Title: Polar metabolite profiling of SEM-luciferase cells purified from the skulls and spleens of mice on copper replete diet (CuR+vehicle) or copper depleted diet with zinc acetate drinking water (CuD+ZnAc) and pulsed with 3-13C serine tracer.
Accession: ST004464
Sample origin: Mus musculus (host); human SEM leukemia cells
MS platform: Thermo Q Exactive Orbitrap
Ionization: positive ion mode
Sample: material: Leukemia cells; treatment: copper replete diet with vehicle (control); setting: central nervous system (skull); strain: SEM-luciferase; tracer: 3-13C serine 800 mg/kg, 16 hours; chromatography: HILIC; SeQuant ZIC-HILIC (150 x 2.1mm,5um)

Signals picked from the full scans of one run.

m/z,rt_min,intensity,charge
307.054,10.08,2.8e5,-
461.332,10.08,2.5e5,-
491.060,10.08,2.2e5,-
190.107,10.08,1.9e5,-
184.086,10.08,1.8e5,-
370.115,10.08,1.4e5,-
146.117,10.08,1.2e5,-
504.949,10.10,2.7e5,-
389.112,10.10,2.5e5,-
320.007,10.10,1.4e5,-
198.096,10.10,1.3e5,-
127.050,10.10,1.3e5,-
328.096,10.10,1.2e5,-
376.952,10.10,1.2e5,-
245.051,10.12,3.5e5,-
386.073,10.12,1.9e5,-
729.072,10.14,6.2e5,1
630.099,10.14,1.5e5,-
621.406,10.14,1.4e5,-
614.450,10.14,1.3e5,-
342.087,10.16,1.1e6,-
184.065,10.16,6.0e5,-
610.035,10.16,5.4e5,-
382.045,10.16,2.1e5,-
227.052,10.16,1.9e5,-
277.046,10.16,1.9e5,-
184.141,10.16,1.8e5,-
681.450,10.16,1.7e5,-
708.479,10.16,1.6e5,-
336.010,10.16,1.5e5,-
141.065,10.16,1.5e5,-
386.143,10.16,1.3e5,-
489.332,10.16,1.2e5,-
893.100,10.18,8.0e5,1
262.132,10.18,3.0e5,-
113.053,10.18,2.8e5,-
518.223,10.18,2.4e5,-
304.150,10.18,1.8e5,-
191.163,10.18,1.4e5,-
631.115,10.20,5.6e5,1
868.109,10.20,3.5e5,1
171.004,10.20,3.2e5,-
484.994,10.20,2.4e5,-
449.311,10.20,1.6e5,-
353.308,10.20,1.4e5,-
226.068,10.20,1.3e5,-
210.074,10.20,1.3e5,-
315.068,10.22,9.0e5,-
347.042,10.22,2.9e5,-
393.083,10.22,2.7e5,-
234.072,10.22,1.4e5,-
200.127,10.22,1.3e5,-
309.029,10.24,2.1e5,-
148.079,10.24,1.2e5,-
388.011,10.26,4.8e5,-
278.077,10.26,2.3e5,-
184.027,10.26,1.8e5,-
207.016,10.26,1.7e5,-
156.101,10.26,1.6e5,-
151.096,10.26,1.6e5,-
170.080,10.26,1.4e5,-
343.090,10.26,1.3e5,-
350.055,10.26,1.3e5,-
205.080,10.28,4.1e5,-
219.002,10.28,3.0e5,-
595.247,10.28,2.6e5,-
723.479,10.28,2.0e5,-
119.085,10.28,1.8e5,-
140.034,10.28,1.7e5,-
305.038,10.28,1.5e5,-
313.017,10.28,1.5e5,-
269.203,10.28,1.4e5,-
185.091,10.28,1.4e5,-
150.127,10.28,1.3e5,-
189.195,10.28,1.2e5,-
242.061,10.28,1.2e5,-
472.310,10.28,1.1e5,-
457.278,10.30,1.1e6,-
273.029,10.30,7.0e5,-
426.346,10.30,2.1e5,-
156.138,10.30,1.6e5,-
155.081,10.30,1.5e5,-
106.086,10.30,1.3e5,-
293.105,10.30,1.3e5,-
150.054,10.30,1.2e5,-
954.038,10.31,7.8e5,1
790.009,10.31,4.0e5,1
784.552,10.31,1.8e5,-
451.140,10.33,1.9e5,-
297.123,10.33,1.8e5,-
292.104,10.33,1.7e5,-
181.008,10.33,1.5e5,-
506.224,10.33,1.5e5,-
242.170,10.33,1.1e5,-
810.568,10.35,3.1e5,1
605.945,10.35,1.7e5,-
205.189,10.35,1.7e5,-
752.483,10.35,1.6e5,-
136.111,10.35,1.4e5,-
366.281,10.35,1.2e5,-
211.069,10.35,1.2e5,-
429.015,10.37,1.1e6,1
670.971,10.37,8.0e5,-
349.057,10.37,6.6e5,-
627.914,10.37,6.2e5,-
569.022,10.37,4.9e5,-
285.085,10.37,2.9e5,-
72.113,10.37,2.3e5,-
164.127,10.37,2.2e5,-
210.059,10.37,2.1e5,-
655.021,10.37,2.1e5,-
119.085,10.37,1.9e5,-
312.103,10.37,1.9e5,-
413.371,10.37,1.7e5,-
142.122,10.37,1.5e5,-
142.086,10.37,1.5e5,-
546.965,10.37,1.5e5,-
468.360,10.37,1.3e5,-
287.054,10.39,1.6e6,-
737.961,10.39,3.3e5,1
138.068,10.39,3.2e5,-
551.934,10.39,2.6e5,-
554.045,10.39,1.7e5,-
91.713,10.39,1.1e5,-
507.938,10.41,1.6e6,-
136.058,10.41,7.4e5,-
508.020,10.41,5.5e5,-
601.916,10.41,5.1e5,-
214.089,10.41,4.0e5,-
553.025,10.41,3.5e5,-
449.993,10.41,3.4e5,-
567.935,10.41,2.9e5,-
508.277,10.41,2.9e5,-
281.130,10.41,2.7e5,-
508.031,10.41,2.6e5,-
563.888,10.41,2.3e5,-
72.112,10.41,2.0e5,-
184.140,10.41,1.6e5,-
650.434,10.41,1.5e5,-
703.541,10.41,1.5e5,-
184.096,10.41,1.3e5,-
370.149,10.41,1.2e5,-
588.975,10.43,8.1e5,1
935.005,10.43,4.7e5,1
691.035,10.43,4.5e5,-
252.987,10.43,2.0e5,-
730.032,10.43,1.8e5,-
758.537,10.43,1.6e5,-
114.110,10.43,1.5e5,-
333.031,10.43,1.4e5,-
88.039,10.43,1.4e5,-
123.080,10.43,1.3e5,-
137.064,10.45,1.6e6,-
524.996,10.45,1.2e6,1
545.925,10.45,9.5e5,1
560.890,10.45,4.8e5,-
530.938,10.45,4.7e5,-
410.003,10.45,3.9e5,-
531.937,10.45,3.5e5,-
126.999,10.45,2.9e5,-
507.666,10.45,2.5e5,-
346.108,10.45,2.5e5,-
403.096,10.45,2.4e5,-
692.978,10.45,2.3e5,-
794.027,10.45,2.2e5,-
855.036,10.45,2.2e5,-
194.084,10.45,2.1e5,-
115.050,10.45,2.0e5,-
533.965,10.45,1.9e5,-
104.110,10.45,1.8e5,-
762.561,10.45,1.8e5,-
388.235,10.45,1.8e5,-
564.888,10.45,1.7e5,-
473.235,10.45,1.7e5,-
671.973,10.45,1.7e5,-
119.035,10.45,1.7e5,-
176.091,10.45,1.6e5,-
164.066,10.45,1.5e5,-
734.534,10.45,1.2e5,-
567.028,10.47,1.2e6,1
708.047,10.47,9.9e5,1
186.015,10.47,4.6e5,-
586.943,10.47,3.1e5,-
137.058,10.47,2.4e5,-
298.103,10.47,2.1e5,-
350.060,10.47,1.9e5,-
196.060,10.47,1.7e5,-
228.228,10.47,1.5e5,-
184.064,10.49,5.3e5,-
692.039,10.49,1.7e5,-
226.068,10.49,1.1e5,-
247.088,10.51,7.5e5,-
97.026,10.51,5.3e5,-
158.044,10.51,1.3e5,-
178.071,10.51,1.2e5,-
270.140,10.53,4.1e5,-
363.075,10.53,2.7e5,-
832.008,10.53,1.8e5,-
708.454,10.53,1.8e5,-
242.170,10.53,1.5e5,-
172.096,10.53,1.3e5,-
210.110,10.53,1.2e5,-
191.065,10.54,7.3e5,-
734.028,10.54,3.4e5,-
292.972,10.54,2.9e5,-
113.034,10.54,2.0e5,-
227.063,10.54,1.7e5,-
86.096,10.54,1.4e5,-
171.185,10.56,1.1e6,-
871.031,10.56,1.0e6,1
419.013,10.56,7.5e5,-
116.106,10.56,6.1e5,-
427.970,10.56,3.0e5,-
274.964,10.56,3.0e5,-
546.998,10.56,2.6e5,-
930.093,10.56,2.3e5,-
604.983,10.56,1.6e5,-
189.195,10.56,1.5e5,-
177.086,10.56,1.4e5,-
112.075,10.56,1.4e5,-
180.065,10.56,1.3e5,-
106.086,10.56,1.2e5,-
196.096,10.56,1.2e5,-
127.050,10.56,1.2e5,-
472.310,10.56,1.1e5,-
808.980,10.58,6.1e5,1
118.122,10.58,5.4e5,-
933.957,10.58,2.5e5,-
245.188,10.58,1.6e5,-
326.994,10.58,1.5e5,-
96.044,10.58,1.4e5,-
191.163,10.58,1.3e5,-
97.028,10.60,1.0e6,-
347.151,10.60,1.9e5,-
296.018,10.60,1.9e5,-
407.994,10.60,1.1e5,-
545.994,10.62,1.5e6,-
426.068,10.62,4.7e5,-
442.939,10.62,2.7e5,-
307.021,10.62,2.4e5,-
219.974,10.62,2.1e5,-
421.983,10.62,1.6e5,-
826.007,10.62,1.5e5,-
449.311,10.62,1.4e5,-
762.559,10.62,1.2e5,-
391.024,10.64,6.9e5,1
505.055,10.64,6.8e5,-
768.035,10.64,5.8e5,1
195.976,10.64,5.4e5,-
178.950,10.64,4.2e5,-
727.090,10.64,2.8e5,-
438.195,10.64,2.3e5,-
400.283,10.64,1.9e5,-
448.947,10.64,1.7e5,-
401.999,10.64,1.7e5,-
567.976,10.64,1.6e5,-
260.045,10.64,1.6e5,-
708.222,10.64,1.5e5,-
411.355,10.64,1.4e5,-
176.037,10.66,5.1e5,-
243.020,10.66,5.0e5,-
746.065,10.66,3.2e5,1
274.006,10.66,1.7e5,-
105.104,10.66,1.6e5,-
187.180,10.66,1.5e5,-
247.160,10.66,1.5e5,-
210.074,10.66,1.3e5,-
382.059,10.68,4.9e5,-
158.080,10.68,2.4e5,-
200.932,10.68,1.4e5,-
156.149,10.68,1.3e5,-
303.036,10.70,5.4e5,-
538.049,10.70,4.1e5,-
870.279,10.70,3.5e5,1
665.431,10.70,1.5e5,-
116.034,10.70,1.2e5,-
976.740,10.70,1.2e5,-
159.039,10.72,3.8e5,-
325.029,10.72,1.4e5,-
381.063,10.72,1.4e5,-
154.086,10.72,1.2e5,-
199.032,10.74,6.9e5,-
887.307,10.74,3.0e5,1
248.071,10.74,2.2e5,-
319.100,10.74,1.8e5,-
316.029,10.74,1.7e5,-
207.016,10.74,1.5e5,-
577.380,10.74,1.3e5,-
199.143,10.74,1.2e5,-
160.096,10.74,1.2e5,-
419.059,10.74,1.2e5,-
358.351,10.74,1.2e5,-
261.029,10.76,5.7e5,-
167.081,10.76,1.1e5,-
396.177,10.77,1.4e5,-
362.102,10.79,4.3e5,-
618.540,10.79,3.9e5,-
319.147,10.79,3.2e5,-
345.022,10.79,2.9e5,-
260.189,10.79,2.1e5,-
892.261,10.79,1.8e5,-
723.480,10.79,1.6e5,-
824.233,10.79,1.6e5,-
110.034,10.79,1.5e5,-
233.145,10.79,1.4e5,-
386.073,10.79,1.3e5,-
243.067,10.81,7.3e5,-
766.822,10.81,3.5e5,-
472.100,10.81,1.4e5,-
305.016,10.81,1.2e5,-
397.075,10.83,3.8e5,-
484.100,10.83,1.3e5,-
617.664,10.85,5.2e5,-
360.097,10.87,5.1e5,-
307.054,10.87,3.6e5,-
823.898,10.87,3.1e5,-
326.994,10.87,1.3e5,-
512.164,10.87,1.3e5,-
286.239,10.89,4.6e5,-
205.153,10.91,1.6e6,1
427.070,10.91,1.4e6,1
618.416,10.91,7.5e5,-
705.763,10.91,4.5e5,1
988.291,10.91,3.7e5,-
711.975,10.91,3.1e5,-
333.044,10.91,2.8e5,-
431.077,10.91,2.5e5,-
185.989,10.91,1.6e5,-
175.147,10.91,1.4e5,-
533.354,10.91,1.3e5,-
127.050,10.91,1.2e5,-
744.049,10.93,1.2e6,1
706.336,10.93,8.4e5,-
706.623,10.93,3.7e5,-
988.090,10.93,2.4e5,-
142.947,10.93,1.8e5,-
988.691,10.93,1.8e5,-
145.096,10.93,1.1e5,-
618.165,10.95,1.4e6,-
617.789,10.95,1.0e6,2
705.906,10.95,7.4e5,-
315.068,10.95,5.2e5,-
823.565,10.95,4.3e5,-
823.731,10.95,3.8e5,-
320.095,10.95,2.7e5,-
444.283,10.95,1.9e5,-
766.900,10.95,1.7e5,-
172.060,10.95,1.5e5,-
712.260,10.95,1.5e5,-
328.991,10.95,1.1e5,-
140.994,10.97,3.8e5,-
766.979,10.97,1.9e5,-
948.684,10.97,1.8e5,-
830.392,10.97,1.5e5,-
429.363,10.97,1.4e5,-
150.127,10.97,1.2e5,-
351.052,10.97,1.2e5,-
128.034,10.97,1.1e5,-
706.050,10.99,9.9e5,-
186.999,10.99,9.2e5,-
377.147,10.99,2.9e5,-
363.134,10.99,2.0e5,-
485.250,10.99,1.8e5,-
948.935,10.99,1.5e5,-
324.203,10.99,1.5e5,-
391.163,10.99,1.4e5,-
305.086,11.01,1.6e6,1
350.139,11.01,4.2e5,-
208.980,11.01,2.7e5,-
343.038,11.01,1.7e5,-
203.061,11.01,1.1e5,-
706.193,11.03,1.1e6,-
290.136,11.03,8.5e5,-
262.132,11.03,6.2e5,-
327.066,11.03,5.7e5,-
766.591,11.03,2.8e5,-
807.012,11.03,1.4e5,-
425.985,11.04,1.6e6,-
112.050,11.04,8.6e5,-
484.247,11.04,6.1e5,-
545.011,11.04,4.1e5,-
263.080,11.04,3.4e5,-
988.491,11.04,2.6e5,-
948.434,11.04,1.6e5,-
185.091,11.04,1.3e5,-
987.889,11.06,2.5e5,-
823.230,11.06,1.1e5,-
163.132,11.06,1.1e5,-
447.963,11.08,1.8e5,-
441.956,11.08,1.4e5,-
181.008,11.08,1.1e5,-
830.476,11.10,3.9e5,-
302.232,11.10,3.2e5,-
309.029,11.10,2.4e5,-
462.168,11.10,1.6e5,-
711.830,11.10,1.6e5,-
566.993,11.10,1.4e5,-
618.040,11.12,1.4e6,-
284.043,11.12,9.2e5,-
706.479,11.12,6.2e5,-
